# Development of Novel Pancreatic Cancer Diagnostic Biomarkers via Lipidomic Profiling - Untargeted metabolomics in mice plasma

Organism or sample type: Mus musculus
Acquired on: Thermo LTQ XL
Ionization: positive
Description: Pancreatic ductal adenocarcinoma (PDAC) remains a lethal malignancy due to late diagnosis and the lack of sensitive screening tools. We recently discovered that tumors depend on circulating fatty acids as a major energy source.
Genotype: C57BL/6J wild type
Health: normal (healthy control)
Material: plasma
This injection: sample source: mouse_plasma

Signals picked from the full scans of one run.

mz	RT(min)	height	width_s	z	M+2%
508.542	8.73	6.1e6	12	1	-
104.106	8.76	7.1e5	4	-	-
573.515	8.79	5.0e5	4	-	-
259.189	8.91	1.4e6	91	-	-
272.293	8.96	5.9e5	14	-	-
463.446	9.02	1.7e7	11	1	-
259.263	9.08	8.6e5	36	-	-
259.281	9.11	8.6e5	11	-	-
522.558	9.14	6.5e5	5	-	-
813.682	9.18	5.7e5	4	-	-
309.202	9.23	4.7e5	3	-	-
259.201	9.25	1.2e6	10	-	-
104.106	9.31	1.1e6	21	-	-
259.281	9.37	6.1e5	5	-	-
272.293	9.44	5.3e5	21	-	-
79.075	9.59	5.8e5	6	-	-
259.189	9.64	1.4e6	43	-	-
272.294	9.69	4.8e5	7	-	-
259.267	9.73	9.3e5	20	-	-
104.106	9.80	7.1e5	6	-	-
259.262	9.87	7.9e5	8	-	-
259.201	9.95	1.1e6	3	-	-
259.189	10.00	1.4e6	4	-	-
536.574	10.08	3.7e6	17	1	-
259.211	10.08	1.3e6	3	-	-
601.546	10.08	1.0e6	12	-	-
149.023	10.13	1.2e6	545	-	-
494.527	10.26	5.8e5	4	-	-
259.189	10.46	1.5e6	420	-	-
258.278	10.48	5.8e6	151	-	-
279.158	10.48	1.7e6	539	-	-
391.282	10.48	1.1e6	481	-	-
259.264	10.48	9.4e5	16	-	-
383.814	10.70	8.5e5	23	-	-
272.293	10.71	5.0e5	4	-	-
578.621	10.84	5.6e5	7	-	-
115.014	10.88	4.7e5	4	-	-
104.106	11.32	4.8e5	5	-	-
282.174	11.37	4.2e5	4	-	-
104.106	11.49	6.1e5	8	-	-
171.098	11.49	5.2e5	39	-	-
115.014	11.55	6.4e5	40	-	-
104.106	11.58	5.5e5	3	-	-
719.571	11.64	6.8e5	17	-	-
369.350	11.65	1.1e6	29	-	-
115.014	11.68	4.8e5	3	-	-
629.577	11.74	1.0e6	16	-	-
115.014	11.77	6.3e5	6	-	-
115.014	11.92	5.9e5	9	-	-
365.301	11.94	9.0e5	236	-	-
522.558	12.08	8.3e5	12	-	-
393.296	12.46	6.5e5	177	-	-
879.737	12.76	4.7e5	4	-	-
606.651	12.76	4.4e5	4	-	-
104.106	12.82	5.5e5	4	-	-
79.075	12.82	4.5e5	10	-	-
282.174	12.89	4.9e5	54	-	-
171.098	12.93	5.7e5	77	-	-
115.014	13.15	6.1e5	75	-	-
533.524	13.41	8.7e6	18	1	-
369.349	13.41	5.4e6	30	1	-
695.570	13.41	2.8e6	37	1	-
171.098	13.84	6.0e5	7	-	-
282.174	13.97	5.6e5	12	-	-
309.202	14.18	9.3e5	484	-	-
83.046	14.27	6.4e5	6	-	-
282.174	14.31	5.1e5	5	-	-
365.301	14.57	9.1e5	236	-	-
414.267	14.65	4.7e5	6	-	-
282.174	14.68	5.2e5	48	-	-
413.264	14.73	2.0e6	470	1	-
158.963	14.77	4.9e5	6	-	-
393.296	14.80	6.7e5	105	-	-
79.075	14.94	5.2e5	5	-	-
171.098	14.95	6.2e5	84	-	-
301.140	15.06	8.3e6	484	1	-
171.098	15.42	5.6e5	12	-	-
209.051	15.43	1.2e6	573	-	-
393.295	15.59	5.2e5	8	-	-
369.349	15.62	5.1e6	42	1	-
671.571	15.63	3.9e6	38	1	-
171.098	15.63	4.9e5	4	-	-
393.296	15.71	5.7e5	2	-	-
561.555	16.00	1.5e6	20	-	-
83.046	16.36	6.8e5	5	-	-
171.098	16.36	6.1e5	74	-	-
282.174	16.36	5.6e5	51	-	-
83.046	16.66	5.7e5	11	-	-
281.171	16.77	3.9e6	490	-	-
393.296	16.85	6.8e5	84	-	-
115.014	16.97	7.2e5	229	-	-
79.075	16.97	5.3e5	4	-	-
185.092	17.04	1.4e6	424	-	-
143.045	17.04	1.1e6	407	-	-
83.046	17.04	6.9e5	7	-	-
414.267	17.07	4.0e5	4	-	-
195.035	17.29	8.2e5	21	-	-
466.532	17.35	8.4e5	16	-	-
171.098	17.50	3.3e5	7	-	-
90.976	17.54	1.2e6	14	-	-
226.950	17.56	3.2e6	13	-	-
158.963	17.56	2.2e6	14	-	-
362.925	17.56	5.2e5	11	-	-
83.046	17.56	1.1e6	15	-	-
294.937	17.56	6.4e5	14	-	-
134.117	17.56	5.1e5	12	-	-
118.122	17.60	5.0e5	13	-	-
288.921	17.62	4.4e5	3	-	-
220.934	17.65	5.4e5	6	-	-
177.043	17.73	8.3e5	9	-	-
145.016	17.73	6.9e6	11	-	-
205.074	17.73	6.3e6	11	1	-
129.039	17.73	1.0e6	6	-	-
161.065	17.73	9.7e5	6	-	-
163.027	17.73	5.1e5	8	-	-
189.096	17.74	3.8e6	6	1	-
274.974	17.74	5.2e5	3	-	-
185.092	17.82	4.4e5	36	-	-
143.045	17.82	3.5e5	26	-	-
177.042	18.21	2.6e5	3	-	-
149.041	18.22	3.5e5	5	-	-
121.122	18.26	1.5e7	74	-	-
171.098	18.27	2.6e5	37	-	-
149.022	18.30	4.5e5	31	-	-
177.042	18.43	2.4e5	7	-	-
115.404	18.55	2.9e5	7	-	-
177.042	18.63	2.3e5	4	-	-
191.022	18.68	2.6e5	9	-	-
149.022	18.71	4.9e5	26	-	-
115.411	18.77	3.6e5	4	-	-
115.401	18.84	3.1e5	3	-	-
191.022	18.92	2.5e5	9	-	-
171.098	19.05	2.9e5	67	-	-
149.035	19.07	5.1e5	7	-	-
149.023	19.19	5.4e5	6	-	-
149.034	19.28	5.6e5	7	-	-
191.022	19.28	2.5e5	10	-	-
149.033	19.48	5.5e5	10	-	-
195.035	19.53	2.6e5	13	-	-
115.410	19.70	2.7e5	4	-	-
